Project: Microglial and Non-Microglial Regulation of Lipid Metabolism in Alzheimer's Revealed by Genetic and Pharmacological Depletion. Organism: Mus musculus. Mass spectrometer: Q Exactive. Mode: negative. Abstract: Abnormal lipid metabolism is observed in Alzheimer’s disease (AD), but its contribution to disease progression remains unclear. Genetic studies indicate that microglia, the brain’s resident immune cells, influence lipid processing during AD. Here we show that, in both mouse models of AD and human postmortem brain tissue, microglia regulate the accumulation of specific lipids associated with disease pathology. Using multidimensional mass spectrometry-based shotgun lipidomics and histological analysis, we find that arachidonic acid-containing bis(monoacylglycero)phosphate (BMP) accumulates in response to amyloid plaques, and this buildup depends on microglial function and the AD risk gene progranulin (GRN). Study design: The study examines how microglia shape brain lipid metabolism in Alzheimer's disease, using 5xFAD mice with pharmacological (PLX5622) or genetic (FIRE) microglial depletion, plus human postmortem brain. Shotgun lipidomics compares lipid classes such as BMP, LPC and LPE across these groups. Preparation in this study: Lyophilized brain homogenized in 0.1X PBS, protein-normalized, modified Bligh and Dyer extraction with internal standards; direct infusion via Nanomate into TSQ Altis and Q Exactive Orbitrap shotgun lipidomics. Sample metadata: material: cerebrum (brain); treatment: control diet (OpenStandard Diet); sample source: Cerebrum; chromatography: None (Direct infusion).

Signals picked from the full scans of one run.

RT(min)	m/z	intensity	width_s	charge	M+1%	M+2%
2.11	794.566	2.4e4	2	-	-	-
2.11	876.620	2.4e4	3	-	-	-
2.11	754.572	2.4e4	5	-	-	-
2.11	826.513	2.3e4	5	1	49	-
2.11	562.585	2.2e4	5	-	-	-
2.11	778.556	2.2e4	8	-	-	-
2.11	780.527	2.2e4	2	-	-	-
2.11	844.943	2.1e4	8	-	-	-
2.11	678.906	2.0e4	3	-	-	-
2.11	626.443	2.0e4	9	-	-	-
2.11	845.562	2.0e4	7	-	-	-
2.11	956.919	1.9e4	7	1	77	-
2.11	570.617	1.9e4	7	-	-	-
2.11	798.533	1.9e4	8	-	-	-
2.11	721.518	1.9e4	3	-	-	-
2.11	574.312	1.8e4	7	-	-	-
2.11	855.498	1.8e4	6	-	-	-
2.11	657.532	1.8e4	7	-	-	-
2.11	593.284	1.8e4	5	-	-	-
2.11	820.560	1.7e4	3	-	-	-
2.11	835.621	1.7e4	6	1	61	-
2.11	598.494	1.7e4	4	-	-	-
2.11	736.390	1.7e4	5	-	-	-
2.11	603.249	1.6e4	3	-	-	-
2.11	900.922	1.6e4	8	-	-	-
2.11	777.561	1.6e4	7	-	-	-
2.11	962.970	1.5e4	6	-	-	-
2.11	830.589	1.5e4	3	-	-	-
2.11	796.558	1.4e4	4	-	-	-
2.11	602.507	1.4e4	5	-	-	-
2.11	627.450	1.4e4	10	-	-	-
2.11	890.949	1.4e4	6	-	-	-
2.11	933.919	1.4e4	8	-	-	-
2.11	649.277	1.4e4	4	-	-	-
2.11	558.591	1.4e4	8	-	-	-
2.11	917.924	1.3e4	5	-	-	-
2.11	974.913	1.3e4	9	-	-	-
2.11	795.514	1.3e4	4	-	-	-
2.11	724.447	1.3e4	6	-	-	-
2.11	892.423	1.2e4	6	-	-	-
2.11	588.301	1.2e4	7	-	-	-
2.11	615.521	1.2e4	6	-	-	-
2.11	849.638	1.2e4	5	-	-	-
2.11	720.856	1.2e4	9	-	-	-
2.11	809.549	1.2e4	5	-	-	-
2.11	818.580	1.2e4	3	-	-	-
2.11	601.950	1.2e4	5	-	-	-
2.11	874.928	1.1e4	10	-	-	-
2.11	568.620	1.1e4	7	-	-	-
2.11	558.330	1.1e4	5	-	-	-
2.11	682.474	1.0e4	6	-	-	-
2.11	858.467	1.0e4	5	-	-	-
2.11	580.646	1.0e4	9	-	-	-
2.11	769.390	1.0e4	7	-	-	-
2.11	658.442	1.0e4	9	-	-	-
2.12	826.431	3.2e4	6	-	-	-
2.12	590.949	3.2e4	5	1	61	-
2.12	676.440	2.7e4	8	-	-	-
2.12	794.947	2.3e4	7	-	-	-
2.12	943.799	2.0e4	3	-	-	-
2.12	710.444	1.9e4	8	-	-	-
2.12	691.943	1.9e4	3	-	-	-
2.12	850.926	1.8e4	8	-	-	-
2.12	959.921	1.8e4	6	-	-	-
2.12	867.928	1.8e4	3	-	-	-
2.12	691.525	1.5e4	7	-	-	-
2.12	634.335	1.5e4	3	-	-	-
2.12	774.935	1.2e4	7	-	-	-
2.12	833.927	1.2e4	7	-	-	-
2.12	630.957	1.1e4	7	-	-	-
2.12	971.939	1.0e4	4	-	-	-
2.13	578.649	8.0e3	12	-	-	-
2.13	792.951	7.6e3	3	-	-	-
2.13	609.451	6.5e3	4	-	-	-
2.13	872.838	1.0e4	5	-	-	-
2.13	993.924	8.1e3	4	-	-	-
2.13	927.933	7.2e3	5	-	-	-
2.13	950.920	7.2e3	5	-	-	-
2.13	861.942	6.3e3	6	-	-	-
2.14	564.583	9.7e3	5	-	-	-
2.14	770.950	7.9e3	2	-	-	-
2.14	924.929	6.1e3	6	-	-	-
2.14	902.949	6.0e3	6	-	-	-
2.15	658.938	1.6e4	8	-	-	-
2.15	771.529	7.1e3	5	-	-	-
2.15	690.462	7.1e3	5	-	-	-
2.15	826.557	6.8e3	5	-	-	-
2.15	610.954	6.7e3	4	-	-	-
2.15	973.833	6.4e3	5	-	-	-
2.15	594.960	6.2e3	3	-	-	-
2.16	572.614	9.7e3	4	-	-	-
2.16	857.929	8.7e3	2	-	-	-
2.16	821.563	7.2e3	3	-	-	-
2.20	858.469	8.0e3	3	-	-	-
2.20	575.955	5.7e3	4	-	-	-
2.24	761.513	5.2e4	2	-	-	-
2.24	806.544	4.5e4	2	-	-	-
2.24	905.617	4.3e4	3	-	-	-
2.24	860.589	4.0e4	2	-	-	-
2.24	749.992	3.9e4	2	2	86	-
